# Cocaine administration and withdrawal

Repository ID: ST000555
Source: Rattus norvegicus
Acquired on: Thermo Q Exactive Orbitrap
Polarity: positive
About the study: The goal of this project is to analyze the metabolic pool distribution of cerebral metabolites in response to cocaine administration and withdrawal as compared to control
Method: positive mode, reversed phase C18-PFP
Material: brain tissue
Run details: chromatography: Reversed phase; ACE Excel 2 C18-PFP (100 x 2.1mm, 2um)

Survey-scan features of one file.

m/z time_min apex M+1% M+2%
971.0 3.77 3.3e4 - -
962.7 3.77 2.9e4 - -
332.2 3.77 2.6e4 - -
935.5 3.77 2.5e4 86 -
974.7 3.77 2.3e4 - -
380.2 3.77 2.2e4 - -
916.9 3.77 2.1e4 - -
375.1 3.77 6.6e4 - -
504.4 3.77 5.0e4 - -
250.1 3.77 4.3e4 - -
144.2 3.77 3.3e4 - -
330.0 3.77 2.9e4 - -
928.3 3.77 2.6e4 - -
397.2 3.77 2.1e4 - -
584.4 3.78 5.3e4 - -
447.9 3.79 8.4e4 - -
900.8 3.79 5.3e4 - -
295.2 3.79 2.8e4 - -
313.1 3.79 7.2e4 - -
194.1 3.79 6.2e4 - -
428.3 3.79 4.7e4 - -
314.2 3.80 3.3e4 - -
812.6 3.81 2.3e4 - -
896.6 3.81 4.6e4 - -
999.1 3.81 3.1e4 - -
311.1 3.81 2.8e4 - -
969.8 3.81 2.5e4 - -
929.7 3.82 9.2e4 - -
193.2 3.82 6.9e4 - -
340.3 3.82 6.8e4 - -
490.2 3.82 6.3e4 - -
902.1 3.82 4.7e4 - -
363.1 3.82 3.3e4 - -
990.9 3.82 2.5e4 - -
265.1 3.82 2.2e4 - -
230.1 3.83 6.9e4 - -
606.5 3.83 5.7e4 29 -
216.1 3.83 3.9e4 - -
489.4 3.83 3.4e4 - -
272.0 3.83 3.1e4 - -
